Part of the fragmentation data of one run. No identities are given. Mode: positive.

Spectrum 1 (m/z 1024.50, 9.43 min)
1000.5914, 24 / 1001.5931, 29 / 1002.5930, 12 / 1005.5455, 21 / 1006.5640, 8 / 1014.5001, 7 / 1019.3851, 6 / 1020.1436, 6 / 1021.5217, 100 / 1022.5285, 54

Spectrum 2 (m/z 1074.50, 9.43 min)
740.2913, 48 / 741.2857, 30 / 869.3253, 41 / 926.3586, 100 / 927.3447, 62 / 1045.4250, 54 / 1046.4497, 48 / 1056.4115, 86 / 1057.3838, 52 / 1065.5502, 37

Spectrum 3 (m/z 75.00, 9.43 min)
53.0036, 8 / 53.0398, 5 / 58.8800, 4 / 59.0514, 100 / 60.0506, 5 / 60.0824, 8 / 61.0391, 14 / 69.0450, 13 / 70.0649, 7 / 73.0661, 5

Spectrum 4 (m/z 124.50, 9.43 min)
58.0646, 81 / 59.0477, 9 / 59.0719, 24 / 65.0378, 17 / 70.0649, 13 / 73.0648, 15 / 84.0810, 11 / 91.0555, 10 / 118.0846, 100 / 121.0307, 11

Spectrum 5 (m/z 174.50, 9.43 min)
70.0646, 58 / 84.0805, 45 / 93.0559, 42 / 103.0476, 54 / 105.0702, 50 / 133.0667, 42 / 135.0427, 83 / 135.0974, 48 / 149.0221, 90 / 162.1143, 100

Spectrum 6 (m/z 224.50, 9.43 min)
59.0484, 11 / 73.0643, 100 / 131.1068, 28 / 149.0241, 45 / 159.0678, 19 / 165.0561, 15 / 173.0819, 15 / 205.1594, 27 / 207.1621, 38 / 217.1085, 23

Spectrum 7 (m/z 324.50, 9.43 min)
227.1190, 30 / 255.1156, 37 / 273.1239, 88 / 274.1158, 42 / 307.0964, 24 / 309.1203, 21 / 309.1736, 21 / 315.1350, 100 / 316.1428, 29 / 317.1199, 20

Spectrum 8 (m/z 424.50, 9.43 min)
89.0607, 63 / 133.0873, 100 / 177.1126, 54 / 221.0857, 26 / 221.1367, 22 / 295.1025, 28 / 414.2697, 25 / 415.2016, 31 / 415.2632, 35 / 419.2388, 26

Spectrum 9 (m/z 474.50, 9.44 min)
89.0587, 71 / 133.0851, 100 / 177.1120, 56 / 341.0174, 73 / 429.0863, 35 / 445.1257, 41 / 456.7748, 32 / 458.7937, 38 / 459.2864, 37 / 467.2987, 40

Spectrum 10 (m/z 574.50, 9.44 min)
133.0855, 23 / 553.3126, 67 / 562.3470, 23 / 563.2468, 21 / 563.4219, 26 / 564.3645, 20 / 567.2960, 28 / 569.2935, 100 / 570.3054, 29 / 571.2896, 20

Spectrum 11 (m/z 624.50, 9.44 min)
120.0807, 54 / 166.0872, 100 / 167.0907, 13 / 313.1563, 17 / 497.2006, 20 / 611.2416, 26 / 619.4886, 13 / 619.7528, 49 / 620.2536, 49 / 620.7584, 19

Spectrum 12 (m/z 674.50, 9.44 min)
120.0795, 51 / 133.0851, 66 / 177.0871, 100 / 641.8825, 76 / 642.3813, 59 / 650.3901, 61 / 650.8976, 85 / 654.7592, 48 / 663.8928, 52 / 672.4066, 65

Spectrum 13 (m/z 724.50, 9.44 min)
177.0880, 70 / 324.1554, 32 / 698.7862, 26 / 699.2781, 94 / 699.7809, 100 / 700.2814, 41 / 710.2728, 37 / 710.7700, 30 / 718.2570, 39 / 718.7571, 26

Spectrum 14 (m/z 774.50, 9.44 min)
751.7456, 39 / 752.2812, 36 / 757.3634, 100 / 758.3702, 46 / 759.2241, 50 / 760.2233, 59 / 761.3968, 89 / 762.4026, 41 / 771.4754, 37 / 771.8882, 37

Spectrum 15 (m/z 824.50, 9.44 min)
801.3866, 76 / 802.3845, 33 / 805.4175, 100 / 806.4168, 52 / 807.4444, 34 / 808.4621, 22 / 811.4998, 29 / 812.5049, 16 / 814.2842, 18 / 821.5104, 20

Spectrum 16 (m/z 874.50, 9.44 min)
850.4487, 19 / 851.4536, 24 / 855.5325, 18 / 856.5267, 12 / 864.2706, 13 / 868.5087, 44 / 869.5136, 24 / 870.3205, 12 / 872.3107, 21 / 872.5412, 100

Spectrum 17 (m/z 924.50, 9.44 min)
909.0676, 12 / 909.3190, 13 / 912.5432, 48 / 913.5342, 28 / 916.5681, 100 / 917.5604, 64 / 918.5610, 21 / 919.5594, 12 / 921.5245, 35 / 922.5385, 23

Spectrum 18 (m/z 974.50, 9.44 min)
951.5853, 16 / 956.5659, 100 / 957.5630, 60 / 958.5667, 26 / 961.5147, 43 / 962.5170, 19 / 964.1005, 23 / 964.3453, 21 / 964.5986, 25 / 964.8391, 18

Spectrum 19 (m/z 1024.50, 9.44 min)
983.5656, 7 / 1000.5832, 28 / 1001.5916, 29 / 1002.6021, 14 / 1003.5990, 7 / 1005.5470, 16 / 1006.5665, 17 / 1014.4878, 12 / 1021.5145, 100 / 1022.5264, 60

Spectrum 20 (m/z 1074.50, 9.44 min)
740.2786, 50 / 869.3224, 43 / 909.3386, 33 / 926.3528, 100 / 927.3599, 56 / 1045.4089, 70 / 1046.4204, 43 / 1055.4183, 58 / 1056.3856, 98 / 1057.4182, 40

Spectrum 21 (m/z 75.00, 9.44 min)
53.0020, 12 / 55.0563, 4 / 56.0107, 6 / 56.0500, 5 / 58.0286, 5 / 59.0510, 100 / 60.0438, 6 / 60.0820, 9 / 69.0459, 15 / 70.0666, 5

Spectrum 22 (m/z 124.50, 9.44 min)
58.0664, 53 / 59.0495, 25 / 59.0726, 14 / 65.0399, 13 / 70.0655, 12 / 72.0818, 19 / 73.0644, 25 / 118.0853, 100 / 119.0863, 11 / 122.0945, 15

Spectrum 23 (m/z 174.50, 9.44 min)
70.0649, 43 / 84.0795, 54 / 84.9597, 38 / 107.0500, 42 / 133.0665, 51 / 135.0457, 75 / 143.1181, 39 / 149.0239, 100 / 162.1132, 90 / 163.0410, 49

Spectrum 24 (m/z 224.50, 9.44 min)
59.0483, 16 / 73.0636, 100 / 93.0685, 13 / 131.1042, 25 / 149.0219, 35 / 159.0634, 13 / 177.0527, 12 / 205.1572, 28 / 207.1593, 42 / 217.1058, 20

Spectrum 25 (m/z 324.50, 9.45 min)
227.1191, 43 / 228.1052, 27 / 255.1135, 44 / 273.1228, 92 / 274.1190, 37 / 301.1404, 25 / 307.0905, 31 / 309.1156, 33 / 315.1342, 100 / 316.1304, 20

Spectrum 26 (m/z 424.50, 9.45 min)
89.0587, 69 / 133.0846, 100 / 177.1114, 53 / 221.0834, 24 / 221.1398, 18 / 295.0994, 21 / 414.7622, 21 / 415.1956, 20 / 415.2647, 30 / 421.2383, 21

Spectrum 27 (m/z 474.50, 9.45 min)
89.0612, 65 / 133.0876, 100 / 177.1143, 48 / 341.0201, 45 / 429.0880, 42 / 445.1253, 62 / 456.7749, 40 / 458.7932, 50 / 459.2941, 42 / 467.3087, 38

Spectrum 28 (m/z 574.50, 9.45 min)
133.0851, 25 / 545.3182, 18 / 553.3152, 75 / 554.3273, 19 / 561.3982, 20 / 563.4233, 21 / 564.3567, 24 / 567.2957, 37 / 569.2953, 100 / 570.2993, 32

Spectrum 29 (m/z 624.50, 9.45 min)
120.0798, 50 / 166.0853, 100 / 177.1059, 12 / 313.1543, 16 / 497.1968, 18 / 611.2405, 24 / 612.2275, 13 / 619.7526, 47 / 620.2527, 46 / 620.7558, 20

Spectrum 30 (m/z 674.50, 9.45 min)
120.0802, 49 / 133.0850, 37 / 177.0878, 100 / 324.1527, 34 / 650.3969, 32 / 650.8988, 33 / 654.7524, 39 / 663.8928, 33 / 672.4084, 46 / 672.9076, 33

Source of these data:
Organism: Homo sapiens
Mass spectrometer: TripleTOF 5600+
Clinical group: NASH without carcinoma
Method: SWATH positive mode
Material: serum
Study: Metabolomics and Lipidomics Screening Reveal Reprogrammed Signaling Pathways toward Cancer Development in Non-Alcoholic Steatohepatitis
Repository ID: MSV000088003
